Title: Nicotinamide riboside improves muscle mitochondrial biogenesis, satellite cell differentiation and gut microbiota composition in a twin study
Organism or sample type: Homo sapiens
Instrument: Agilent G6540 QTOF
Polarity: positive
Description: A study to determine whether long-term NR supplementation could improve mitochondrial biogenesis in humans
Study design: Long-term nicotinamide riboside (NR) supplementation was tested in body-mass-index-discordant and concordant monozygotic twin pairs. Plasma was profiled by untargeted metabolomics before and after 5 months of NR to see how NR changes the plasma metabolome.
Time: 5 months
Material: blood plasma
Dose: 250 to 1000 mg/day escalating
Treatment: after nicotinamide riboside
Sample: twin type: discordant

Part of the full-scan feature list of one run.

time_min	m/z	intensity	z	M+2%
11.55	406.204	4.3e2	-	-
11.56	169.087	6.9e2	-	-
11.56	172.100	4.5e2	-	-
11.56	169.132	4.5e2	-	-
11.56	235.133	4.3e2	-	-
11.57	199.182	6.7e2	-	-
11.57	149.023	5.2e2	-	-
11.57	196.126	5.1e2	-	-
11.57	155.116	4.9e2	-	-
11.57	211.169	4.6e2	-	-
11.57	256.172	3.9e2	-	-
11.57	200.128	3.8e2	-	-
11.58	133.079	4.9e2	-	-
11.58	367.376	4.5e2	-	-
11.58	498.404	4.4e2	-	-
11.59	325.203	7.5e2	-	-
11.59	372.349	5.3e2	-	-
11.59	216.159	4.0e2	-	-
11.59	700.628	4.0e2	-	-
11.59	312.165	3.8e2	-	-
11.60	144.138	4.5e2	-	-
11.60	272.225	3.9e2	-	-
11.61	208.169	6.1e2	-	-
11.61	92.933	6.0e2	-	-
11.61	223.217	5.1e2	-	-
11.62	237.231	7.7e2	-	-
11.62	440.374	6.0e2	-	-
11.62	343.297	3.7e2	-	-
11.63	394.164	8.8e2	-	-
11.63	566.566	6.9e2	-	-
11.63	352.319	6.0e2	-	-
11.64	484.389	5.6e2	-	-
11.64	198.157	4.7e2	-	-
11.64	142.122	4.7e2	-	-
11.64	138.055	4.2e2	-	-
11.64	421.352	4.2e2	-	-
11.64	708.508	3.9e2	-	-
11.64	298.046	3.7e2	-	-
11.65	334.308	7.0e2	-	-
11.65	528.437	5.9e2	-	-
11.65	131.081	5.3e2	-	-
11.65	423.355	3.7e2	-	-
11.66	209.164	9.3e2	-	-
11.66	145.076	5.6e2	-	-
11.66	251.156	5.1e2	-	-
11.66	365.346	4.9e2	-	-
11.66	166.086	4.9e2	-	-
11.66	694.495	4.8e2	-	-
11.66	408.330	4.7e2	-	-
11.66	198.185	3.9e2	-	-
11.66	255.204	3.9e2	-	-
11.66	294.248	3.8e2	-	-
11.67	213.144	5.5e2	-	-
11.67	426.366	5.1e2	-	-
11.67	508.544	4.5e2	-	-
11.67	141.103	4.2e2	-	-
11.67	147.055	3.9e2	-	-
11.68	337.328	7.6e2	-	-
11.68	133.076	7.1e2	-	-
11.68	372.347	5.9e2	-	-
11.69	184.143	5.2e2	-	-
11.69	572.455	3.9e2	-	-
11.70	152.117	6.7e2	-	-
11.70	211.168	5.3e2	-	-
11.70	306.279	5.3e2	-	-
11.70	297.245	4.2e2	-	-
11.70	364.143	4.1e2	-	-
11.71	454.371	5.7e2	-	-
11.71	183.103	5.0e2	-	-
11.71	167.119	4.8e2	-	-
11.71	283.280	3.9e2	-	-
11.71	396.331	3.8e2	-	-
11.71	703.540	3.7e2	-	-
11.73	157.133	7.2e2	-	-
11.73	227.209	5.9e2	-	-
11.73	211.170	4.9e2	-	-
11.73	225.124	4.7e2	-	-
11.73	256.226	4.6e2	-	-
11.73	410.348	4.4e2	-	-
11.74	167.154	6.8e2	-	-
11.74	224.128	6.2e2	-	-
11.74	119.088	4.6e2	-	-
11.75	216.195	6.6e2	-	-
11.75	245.196	6.5e2	-	-
11.75	213.139	6.3e2	-	-
11.75	454.377	5.7e2	-	-
11.75	155.119	5.6e2	-	-
11.75	280.237	5.1e2	-	-
11.75	422.348	4.9e2	-	-
11.75	616.480	4.1e2	-	-
11.76	343.295	5.2e2	-	-
11.76	121.088	5.0e2	-	-
11.76	228.231	4.8e2	-	-
11.76	298.045	4.1e2	-	-
11.77	172.169	6.9e2	-	-
11.77	114.063	6.3e2	-	-
11.77	237.234	5.2e2	-	-
11.77	169.132	4.1e2	-	-
11.77	165.108	3.8e2	-	-
11.77	336.273	3.7e2	-	-
11.78	227.173	2.0e3	-	-
11.78	309.298	8.6e2	-	-
11.78	312.160	4.4e2	-	-
11.78	146.061	4.2e2	-	-
11.78	396.353	3.9e2	-	-
11.78	294.252	3.7e2	-	-
11.79	659.512	6.4e2	-	-
11.79	379.328	5.3e2	-	-
11.79	182.138	3.7e2	-	-
11.80	213.144	9.7e2	-	-
11.80	366.319	5.2e2	-	-
11.80	234.099	4.8e2	-	-
11.80	306.278	4.2e2	-	-
11.80	143.081	3.9e2	-	-
11.80	128.144	3.7e2	-	-
11.81	157.170	5.0e2	-	-
11.81	294.206	4.9e2	-	-
11.81	211.143	4.8e2	-	-
11.81	396.332	4.6e2	-	-
11.81	125.070	4.4e2	-	-
11.81	121.089	3.7e2	-	-
11.82	209.159	6.5e2	-	-
11.82	410.343	5.5e2	-	-
11.82	392.289	4.8e2	-	-
11.83	242.222	8.8e2	-	-
11.83	277.198	6.8e2	-	-
11.83	429.340	5.6e2	-	-
11.83	133.084	5.4e2	-	-
11.83	226.124	4.4e2	-	-
11.84	227.176	1.6e3	-	-
11.84	223.180	4.3e2	-	-
11.84	252.205	4.2e2	-	-
11.85	172.098	6.1e2	-	-
11.85	211.169	5.3e2	-	-
11.85	128.107	3.9e2	-	-
11.85	256.173	3.8e2	-	-
11.86	166.122	6.1e2	-	-
11.86	110.060	4.3e2	-	-
11.86	169.133	4.2e2	-	-
11.86	586.455	4.2e2	-	-
11.87	385.345	6.4e2	-	-
11.87	318.315	3.7e2	-	-
11.88	199.130	1.3e3	-	-
11.88	214.183	6.8e2	-	-
11.88	422.345	6.8e2	-	-
11.88	293.175	3.9e2	-	-
11.89	203.063	1.0e3	-	-
11.89	352.317	7.9e2	-	-
11.89	152.115	5.5e2	-	-
11.89	136.053	5.2e2	-	-
11.89	245.193	4.8e2	-	-
11.89	172.133	4.6e2	-	-
11.89	227.208	4.4e2	-	-
11.89	109.101	3.9e2	-	-
11.90	251.183	8.9e2	-	-
11.90	676.678	4.9e2	-	-
11.90	344.231	4.7e2	-	-
11.91	410.348	5.0e2	-	-
11.91	440.355	4.8e2	-	-
11.91	184.144	4.5e2	-	-
11.91	382.335	4.5e2	-	-
11.91	170.153	3.7e2	-	-
11.93	334.309	9.0e2	-	-
11.93	440.380	7.2e2	-	-
11.93	244.264	6.2e2	-	-
11.93	174.127	5.4e2	-	-
11.93	366.317	4.9e2	-	-
11.94	429.338	6.8e2	-	-
11.94	396.354	5.4e2	-	-
11.94	112.039	5.1e2	-	-
11.94	408.330	5.0e2	-	-
11.94	186.150	4.1e2	-	-
11.95	243.207	1.0e3	-	-
11.95	358.365	5.0e2	-	-
11.95	141.101	4.5e2	-	-
11.95	150.074	4.0e2	-	-
11.95	317.324	3.8e2	-	-
11.96	237.233	6.3e2	-	-
11.96	149.070	4.9e2	-	-
11.97	496.339	9.0e2	-	-
11.97	167.117	4.8e2	-	-
11.97	116.070	4.7e2	-	-
11.97	294.248	4.4e2	-	-
11.98	280.237	8.0e2	-	-
11.98	484.385	5.9e2	-	-
11.98	191.128	4.6e2	-	-
11.98	218.077	4.5e2	-	-
11.98	732.543	3.8e2	-	-
11.99	277.201	7.5e2	-	-
11.99	498.400	6.4e2	-	-
11.99	260.159	5.3e2	-	-
11.99	147.055	4.6e2	-	-
11.99	297.242	4.3e2	-	-
12.00	454.371	6.1e2	-	-
12.00	169.085	5.4e2	-	-
12.00	528.425	5.3e2	-	-
12.00	185.165	5.0e2	-	-
12.00	406.201	4.7e2	-	-
12.00	356.316	4.5e2	-	-
12.00	208.170	4.5e2	-	-
12.00	708.510	4.4e2	-	-
12.00	453.341	4.4e2	-	-
12.00	311.186	4.3e2	-	-
12.00	572.458	4.2e2	-	-
12.00	298.246	3.9e2	-	-
12.01	122.081	1.1e3	-	-
12.01	239.082	9.8e2	-	-
12.01	251.187	5.6e2	-	-
12.01	115.087	4.1e2	-	-
12.02	200.166	8.8e2	-	-
12.02	235.133	6.9e2	-	-
12.02	396.348	6.6e2	-	-
12.02	484.407	6.0e2	-	-
12.02	300.290	4.5e2	-	-
12.03	195.148	1.2e3	-	-
12.03	354.335	6.0e2	-	-
12.03	176.143	4.9e2	-	-
12.03	349.291	4.2e2	-	-
12.03	252.122	4.2e2	-	-
12.03	466.373	3.9e2	-	-
12.04	262.253	9.2e2	-	-
12.04	601.471	8.0e2	-	-
12.04	279.159	6.9e2	-	-
12.04	300.202	6.1e2	-	-
12.04	283.176	5.9e2	-	-
12.04	352.322	4.7e2	-	-
12.04	369.347	4.6e2	-	-
12.04	288.253	4.3e2	-	-
12.04	528.434	3.8e2	-	-
12.05	256.174	5.6e2	-	-
12.05	629.502	5.1e2	-	-
12.05	211.171	4.8e2	-	-
12.05	172.095	4.6e2	-	-
12.05	180.104	4.0e2	-	-
12.05	141.103	3.8e2	-	-
12.05	711.211	3.7e2	-	-
12.06	208.136	4.1e2	-	-
12.06	211.142	4.0e2	-	-
12.07	141.066	3.8e2	-	-
12.08	679.511	9.5e2	-	-
12.08	230.175	7.6e2	-	-
12.08	337.329	7.3e2	-	-
12.08	251.183	5.7e2	-	-
12.08	169.088	5.2e2	-	-
12.08	115.087	5.0e2	-	-
12.08	406.203	4.8e2	-	-
12.08	440.354	4.6e2	-	-
12.08	924.008	4.0e2	-	-
12.09	262.255	7.5e2	-	-
12.09	145.077	4.6e2	-	-
12.09	520.338	4.4e2	-	-
12.09	392.338	4.3e2	-	-
12.09	144.138	4.2e2	-	-
12.09	268.141	4.2e2	-	-
12.10	227.174	1.9e3	-	-
12.10	396.355	6.2e2	-	-
12.10	59.061	5.1e2	-	-
12.10	272.257	4.2e2	-	-
12.10	166.087	4.0e2	-	-
12.11	440.381	7.4e2	-	-
12.11	344.226	4.4e2	-	-
12.12	209.164	6.9e2	-	-
12.12	251.188	5.9e2	-	-
12.12	708.509	5.0e2	-	-
12.13	240.198	5.1e2	-	-
12.13	498.406	4.3e2	-	-
12.14	297.244	5.9e2	-	-
12.14	126.109	4.8e2	-	-
12.15	141.102	6.5e2	-	-
12.15	396.328	6.0e2	-	-
12.15	128.107	5.8e2	-	-
12.15	498.399	4.7e2	-	-
12.15	223.179	4.6e2	-	-
12.16	167.153	5.1e2	-	-
12.17	508.542	6.2e2	-	-
12.17	123.055	5.8e2	-	-
12.17	227.211	4.6e2	-	-
12.17	703.537	4.5e2	-	-
12.18	208.169	5.6e2	-	-
12.18	422.346	5.2e2	-	-
12.18	92.933	4.5e2	-	-
12.18	74.096	4.3e2	-	-
12.18	83.060	4.3e2	-	-
12.18	200.200	4.0e2	-	-
12.18	572.449	3.7e2	-	-
12.18	349.291	3.7e2	-	-
12.19	470.387	4.3e2	-	-
12.20	153.101	5.1e2	-	-
12.20	218.078	4.9e2	-	-
12.21	196.126	5.1e2	-	-
12.21	318.022	4.3e2	-	-
12.22	288.251	3.8e2	-	-
12.22	379.305	3.8e2	-	-
12.23	172.133	5.5e2	-	-
12.23	349.296	4.3e2	-	-
12.23	466.373	3.7e2	-	-
12.24	528.421	5.1e2	-	-
12.25	294.256	4.6e2	-	-
12.25	224.171	4.1e2	-	-
12.25	484.383	3.8e2	-	-
12.26	454.374	7.4e2	-	-
12.26	170.127	6.7e2	-	-
12.26	429.340	5.7e2	-	-
12.26	283.173	5.6e2	-	-
12.26	202.180	4.9e2	-	-
12.27	309.300	6.5e2	-	-
12.27	352.321	5.0e2	-	-
12.27	542.429	4.2e2	-	-
12.28	198.157	7.2e2	-	-
12.28	206.190	6.4e2	-	-
12.28	133.077	6.3e2	-	-
12.28	147.055	4.7e2	-	-
12.28	169.132	4.0e2	-	-
12.28	629.510	3.8e2	-	-
12.29	193.143	8.8e2	-	-
12.29	484.407	5.6e2	-	-
12.29	142.122	4.8e2	-	-
12.29	382.332	4.5e2	-	-
12.29	200.129	3.8e2	-	-
12.30	153.138	6.0e2	-	-
12.30	440.355	5.6e2	-	-
12.30	396.357	5.5e2	-	-
12.31	131.082	5.5e2	-	-
12.31	272.231	5.0e2	-	-
12.31	127.085	4.0e2	-	-
12.32	358.090	7.0e2	-	-
12.32	224.129	5.8e2	-	-
12.32	107.070	5.6e2	-	-
12.32	223.987	5.4e2	-	-
12.32	182.129	4.2e2	-	-
12.32	410.372	3.9e2	-	-
12.33	364.309	7.0e2	-	-
12.34	251.186	7.3e2	-	-
12.35	256.174	6.2e2	-	-
12.35	356.317	5.0e2	-	-
12.35	74.096	4.7e2	-	-
12.35	121.088	4.5e2	-	-
12.36	453.344	7.2e2	-	-
12.36	679.511	6.8e2	1	-
12.36	147.091	4.4e2	-	-
12.36	392.288	4.0e2	-	-
12.36	144.136	3.7e2	-	-
12.37	213.143	1.0e3	-	-
12.37	156.112	6.0e2	-	-
12.37	169.087	4.5e2	-	-
12.38	334.308	6.1e2	-	-
12.38	235.133	4.7e2	-	-
12.39	199.133	8.7e2	-	-
12.39	224.133	6.5e2	-	-
12.39	572.452	4.4e2	-	-
12.39	484.394	4.1e2	-	-
12.39	528.423	4.1e2	-	-
12.40	245.197	4.9e2	-	-
12.40	255.207	3.8e2	-	-
12.42	400.300	5.2e2	-	-
12.42	142.121	5.0e2	-	-
12.42	115.086	4.4e2	-	-
12.43	604.385	2.0e3	-	-
12.43	337.324	6.8e2	-	-
12.43	334.305	6.1e2	-	-
12.43	128.107	5.3e2	-	-
12.43	153.101	4.2e2	-	-
12.43	341.132	3.7e2	-	-
12.44	167.119	5.7e2	-	-
12.45	245.193	5.1e2	-	-
